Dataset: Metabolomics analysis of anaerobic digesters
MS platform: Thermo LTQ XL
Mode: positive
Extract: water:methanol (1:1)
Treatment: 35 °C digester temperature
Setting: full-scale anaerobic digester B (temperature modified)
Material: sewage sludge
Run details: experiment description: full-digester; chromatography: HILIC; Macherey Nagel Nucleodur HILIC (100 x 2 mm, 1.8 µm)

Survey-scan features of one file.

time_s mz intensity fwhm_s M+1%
795 616.890 2.1e4 8 -
795 628.147 1.3e4 15 -
795 207.159 1.2e4 28 -
795 391.284 1.2e4 52 -
795 320.094 9.9e3 15 -
796 123.091 2.8e5 37 5
797 178.125 5.6e4 59 -
797 199.180 1.2e4 5 -
798 146.099 1.7e4 62 -
799 165.109 3.3e5 22 -
799 158.996 1.4e5 4 -
799 617.141 2.1e4 20 -
799 286.099 1.7e4 4 -
799 77.071 1.0e4 7 -
800 278.955 5.9e4 52 -
800 164.079 2.3e4 27 -
800 164.140 2.1e4 13 -
801 98.975 2.1e4 9 -
801 240.015 2.1e4 29 -
801 324.061 1.3e4 30 -
801 474.974 1.2e4 32 -
802 158.012 1.4e5 25 -
802 240.999 9.1e4 58 -
802 309.099 4.4e4 29 -
803 180.978 2.9e5 12 -
803 222.005 7.6e4 52 -
803 82.026 1.6e4 31 -
803 305.087 1.5e4 24 -
803 183.061 1.2e4 10 -
803 177.007 9.7e3 6 -
803 218.996 8.2e3 7 -
803 100.112 8.0e3 8 -
803 165.109 3.0e5 6 -
804 146.093 2.9e4 4 -
804 288.117 2.4e4 11 -
805 88.075 1.5e5 54 -
805 200.014 1.3e4 11 -
805 243.287 1.2e4 12 -
805 60.057 9.7e3 20 -
806 181.981 1.1e4 14 -
807 158.996 2.7e5 11 -
807 131.117 8.1e4 26 -
807 638.904 2.0e4 9 56
807 80.993 1.2e4 18 -
807 649.910 1.1e4 8 -
807 184.971 8.5e3 9 -
808 338.967 8.0e4 58 -
808 164.120 1.8e4 20 -
808 164.140 1.8e4 6 -
808 420.970 1.3e4 24 -
808 317.989 1.1e4 11 -
808 298.994 9.8e3 31 -
808 199.180 9.4e3 4 -
809 414.321 8.0e3 9 -
810 183.047 3.3e4 18 -
810 242.087 2.5e4 50 -
811 384.082 6.0e4 18 -
811 200.019 3.9e4 20 -
811 200.027 3.7e4 33 -
811 639.152 2.4e4 6 -
811 104.107 2.4e4 8 -
811 204.141 2.3e4 5 -
811 200.042 1.8e4 14 -
811 124.094 1.6e4 10 -
811 112.895 1.4e4 22 -
811 262.042 1.2e4 12 -
811 146.094 2.4e4 9 -
811 240.016 1.7e4 7 -
811 158.984 1.5e4 34 -
811 77.070 1.4e4 9 -
812 325.073 3.8e4 12 -
812 202.018 1.8e4 9 -
812 104.107 1.4e4 8 -
812 256.950 1.3e4 19 -
812 218.996 1.3e4 6 -
812 164.124 1.2e4 11 -
812 267.172 1.0e4 7 -
812 192.544 1.0e4 9 -
813 165.109 3.5e5 13 5
813 158.996 2.9e5 7 -
813 661.167 1.2e4 6 -
813 435.250 1.1e4 32 -
813 164.128 9.3e3 11 -
814 202.969 1.0e4 18 -
815 98.975 2.9e4 20 -
815 99.091 1.1e4 9 -
815 177.006 1.0e4 12 -
816 164.140 1.3e4 7 -
816 286.101 1.2e4 6 -
816 661.418 1.1e4 10 -
816 593.201 1.1e4 18 -
817 200.031 1.1e4 18 -
817 358.012 9.9e3 54 -
818 123.091 2.5e5 9 -
818 325.073 3.6e4 12 -
818 288.117 2.3e4 10 -
818 649.910 2.1e4 6 -
818 650.161 1.8e4 18 -
818 202.027 1.5e4 58 -
818 197.960 1.2e4 12 -
818 262.041 1.1e4 15 -
819 120.966 1.6e5 16 -
819 139.990 1.3e4 25 -
819 200.014 1.2e4 13 -
819 222.151 1.1e4 12 -
819 114.091 2.0e4 32 -
819 200.028 1.8e4 27 -
819 192.052 1.4e4 13 -
819 255.989 1.3e4 20 -
819 164.095 1.1e4 13 -
819 261.131 9.8e3 24 -
819 243.287 9.5e3 24 -
819 414.321 9.5e3 10 -
820 164.103 4.2e4 20 -
820 286.098 1.1e4 6 -
820 181.981 1.1e4 7 -
820 402.047 8.3e3 10 -
821 639.154 1.5e4 7 -
821 90.525 9.5e3 6 -
822 164.106 9.8e4 8 -
822 286.121 2.6e4 15 -
822 256.952 1.5e4 9 -
822 82.026 1.3e4 20 -
822 186.995 9.6e3 11 -
822 193.142 9.6e3 27 -
822 185.021 9.0e3 11 -
822 639.404 8.3e3 4 -
823 200.018 2.8e4 5 21
823 122.964 1.3e4 18 -
823 194.661 8.6e3 28 -
824 268.098 2.5e4 6 -
824 98.975 2.3e4 8 -
824 158.985 2.0e4 6 -
824 288.117 1.3e4 13 -
824 207.159 1.2e4 26 -
824 507.327 1.0e4 19 -
824 100.112 8.2e3 26 -
825 660.917 1.2e4 5 -
827 175.001 9.1e3 18 -
827 197.955 7.9e3 4 -
827 123.091 3.0e5 16 -
827 218.033 2.9e5 46 -
827 88.075 1.6e5 78 -
827 164.116 4.0e4 25 -
827 98.975 3.2e4 7 -
828 320.094 1.1e4 6 -
829 306.264 9.5e3 10 -
829 282.013 7.9e3 8 -
830 104.992 9.7e4 16 -
830 96.921 1.5e4 22 -
830 286.123 1.5e4 10 -
830 112.895 1.4e4 72 -
830 202.019 1.1e4 13 -
831 325.073 3.5e4 7 -
831 672.174 1.6e4 11 -
831 200.042 1.3e4 12 -
831 218.943 9.2e3 6 -
831 660.917 8.9e3 4 -
831 82.970 8.3e3 20 -
832 507.329 9.5e3 8 -
832 81.520 9.2e3 11 -
833 159.999 8.8e3 12 -
833 200.010 8.0e3 8 -
834 64.014 1.8e4 8 -
834 420.971 1.4e4 10 -
834 217.104 8.7e3 15 -
835 199.001 5.0e4 39 -
835 286.106 2.3e4 19 -
835 661.167 1.5e4 29 -
835 83.060 1.1e4 11 -
835 458.347 9.0e3 5 -
836 166.106 2.5e5 134 7
836 164.106 7.1e4 6 -
836 325.072 3.3e4 18 -
836 463.302 1.9e4 17 -
836 80.993 1.6e4 18 -
836 672.425 1.4e4 28 -
836 356.472 1.1e4 4 -
836 260.196 9.5e3 14 -
837 164.049 2.1e4 258 -
837 200.996 1.9e4 12 -
837 219.037 1.7e4 44 -
838 101.071 3.9e4 41 -
838 150.094 1.8e4 23 -
839 158.996 2.7e5 8 -
839 123.091 2.6e5 4 -
839 77.071 2.5e4 8 -
839 436.945 9.5e3 7 -
839 193.143 8.1e3 9 -
839 223.010 8.1e3 10 -
840 200.018 2.4e4 20 -
840 682.929 1.0e4 13 117
841 200.031 1.4e4 25 -
841 164.095 1.1e4 6 -
841 435.250 1.0e4 11 -
841 164.122 1.0e4 6 -
841 414.322 9.8e3 7 -
841 164.090 8.9e3 8 -
842 59.059 3.2e4 14 -
842 168.122 1.1e4 11 -
843 683.180 1.7e4 24 -
843 123.091 3.0e5 4 -
843 74.096 1.8e5 80 -
843 146.093 3.0e4 9 -
843 671.924 1.3e4 12 -
843 200.042 1.3e4 14 -
843 164.092 9.0e3 11 -
844 158.996 2.7e5 5 -
844 120.966 9.8e4 29 -
845 98.975 2.7e4 15 -
845 286.122 1.6e4 13 -
845 79.991 1.1e4 6 -
845 141.113 8.9e3 9 -
845 164.131 8.5e3 8 -
846 200.018 2.6e4 8 -
846 139.991 9.4e3 9 -
847 286.107 2.3e4 24 -
848 164.079 2.1e4 8 -
848 164.140 2.0e4 28 -
848 237.944 7.9e3 13 -
849 158.996 3.2e5 5 -
849 164.106 8.0e4 7 -
849 268.098 1.9e4 12 -
850 256.951 1.1e4 13 -
851 82.026 1.7e4 13 -
851 307.488 1.2e4 9 -
851 193.144 1.1e4 20 -
852 165.109 3.5e5 20 -
852 183.047 4.1e4 16 -
852 324.060 1.1e4 8 -
853 104.992 6.8e4 12 -
853 146.094 3.6e4 4 -
853 305.087 1.1e4 12 -
853 243.287 9.6e3 13 -
854 694.438 1.8e4 10 -
854 96.922 1.4e4 11 -
854 181.981 1.3e4 5 -
854 507.328 1.0e4 20 -
854 458.347 8.9e3 14 -
855 241.528 1.8e4 9 -
855 682.930 1.4e4 7 54
855 288.117 1.2e4 17 -
855 64.016 1.1e4 6 -
856 176.139 1.5e4 50 -
856 83.060 1.3e4 6 -
856 414.321 1.0e4 5 -
857 705.445 1.6e4 14 -
857 435.252 1.3e4 5 -
858 164.104 3.9e4 12 -
858 200.019 3.3e4 10 -
858 200.018 2.6e4 18 -
858 166.114 2.2e4 9 -
859 164.116 3.2e4 11 -
859 325.073 2.2e4 25 -
859 114.091 2.0e4 18 -
859 200.028 1.6e4 12 -
859 286.121 1.2e4 18 -
859 342.034 1.1e4 13 -
859 200.031 9.5e3 7 -
859 165.013 9.2e3 12 -
859 267.172 9.1e3 12 -
859 159.999 9.1e3 18 -
859 225.072 2.3e4 7 -
859 704.941 1.7e4 4 -
859 206.027 1.4e4 14 -
859 158.983 1.3e4 22 -
859 326.064 1.3e4 7 -
859 177.006 1.1e4 9 -
859 208.557 8.7e3 7 -
860 165.050 2.4e5 13 9
860 282.013 7.2e4 25 -
860 124.024 4.3e4 9 -
860 60.063 2.6e4 28 -
860 203.040 2.0e4 14 -
860 368.104 1.3e4 21 -
861 183.061 2.7e5 13 5
861 201.072 5.2e4 12 -
861 300.024 2.5e4 14 -
861 266.036 2.3e4 8 -
861 240.986 1.9e4 10 -
861 143.018 1.6e4 7 -
861 338.963 1.6e4 10 -
861 104.107 1.2e4 11 -
861 225.022 1.1e4 12 -
861 199.180 1.0e4 41 -
862 123.091 3.5e5 20 -
862 202.056 9.1e4 12 14
862 301.008 6.3e4 20 -
862 142.034 4.6e4 12 -
862 165.000 2.2e4 10 -
862 164.140 1.1e4 4 -
863 130.159 2.7e5 82 -
863 322.990 2.5e4 22 -
863 693.937 1.3e4 18 -
863 303.005 1.3e4 10 -
863 207.159 1.1e4 16 -
863 163.132 1.0e4 14 -
863 523.302 9.7e3 6 -
864 124.087 1.3e4 12 -
864 283.014 1.0e4 22 -
864 262.977 9.5e3 7 -
864 193.142 8.8e3 6 -
865 185.059 2.5e4 14 -
866 171.149 6.0e4 147 -
866 184.062 2.2e4 11 -
866 164.140 1.5e4 11 -
866 60.045 8.2e3 11 -
867 166.053 1.2e4 27 -
867 694.186 1.4e4 11 -
867 694.440 1.2e4 12 -
868 325.069 1.5e4 11 -
868 284.011 1.2e4 16 -
869 309.099 1.4e4 10 -
869 240.974 1.1e4 6 -
869 82.970 8.4e3 9 -
870 164.104 4.1e4 16 -
870 101.071 3.5e4 5 -
870 104.992 2.7e4 11 -
870 305.087 1.2e4 6 -
871 158.996 3.7e5 20 -
871 268.097 2.6e4 25 -
871 286.107 1.7e4 35 -
871 303.067 1.3e4 19 -
871 326.069 1.3e4 10 -
871 286.122 1.2e4 10 -
871 104.107 9.9e3 17 -
872 105.042 3.0e4 7 -
872 118.086 2.6e4 12 -
872 398.976 1.4e4 28 -
872 83.060 9.8e3 15 -
872 98.000 9.8e3 17 -
872 289.113 9.7e3 25 -
872 164.079 8.1e3 11 -
873 164.118 2.1e4 33 -
873 164.123 1.4e4 21 -
873 197.960 1.0e4 6 -
874 158.012 2.7e5 18 -
874 170.128 1.9e4 23 -
874 302.305 1.1e4 8 -
875 716.201 1.9e4 5 -
875 704.943 1.5e4 10 -
875 288.117 1.1e4 11 -
875 61.047 1.0e4 8 -
875 165.109 3.5e5 8 -
875 139.987 1.1e4 12 -
876 98.975 5.4e4 6 -
876 241.528 3.6e4 32 -
876 219.036 3.0e4 33 -
876 200.042 2.3e4 8 -
876 175.118 1.5e4 29 -
876 391.284 1.4e4 15 -
876 496.956 1.2e4 7 -
877 81.520 2.4e4 5 -
877 255.989 2.0e4 75 -
877 192.052 1.5e4 35 -
877 200.016 1.4e4 10 -
877 143.994 1.3e4 21 -
877 166.116 1.2e4 12 -
877 192.544 1.1e4 11 -
877 60.057 1.1e4 9 -
877 193.142 1.0e4 11 -
877 330.897 8.3e3 7 -
878 705.194 1.7e4 17 -
878 185.021 1.3e4 18 -
878 221.022 1.0e4 4 -
878 197.956 9.5e3 14 -
879 204.015 7.6e4 37 -
879 241.049 6.5e4 50 -
879 177.007 2.2e4 19 -
879 146.094 2.2e4 10 -
879 512.929 1.6e4 15 -
879 242.003 8.6e3 11 -
880 256.964 2.9e5 41 -
880 414.953 8.1e4 35 16
880 277.477 2.8e4 25 -
880 237.978 2.3e4 39 -
880 200.042 2.1e4 18 -
880 572.942 1.9e4 18 -
880 286.107 1.6e4 11 -
880 301.984 1.5e4 30 -
880 79.990 1.5e4 14 -
880 290.512 1.3e4 7 -
881 356.472 2.3e4 20 -
882 217.049 6.5e4 46 -
882 320.978 1.6e4 42 -
882 200.105 1.5e4 51 -
882 146.980 1.4e4 28 -
883 201.026 2.9e5 42 -
883 220.021 4.5e4 43 -
883 90.525 2.5e4 24 -
883 107.031 1.7e4 13 -
883 99.531 8.0e3 6 -
883 123.091 3.4e5 19 -
883 354.941 8.5e4 56 -
883 200.019 5.4e4 15 -
883 200.028 4.7e4 14 -
883 262.042 1.8e4 15 -
883 325.072 1.8e4 11 -
883 162.989 1.7e4 16 -
883 370.295 1.6e4 5 -
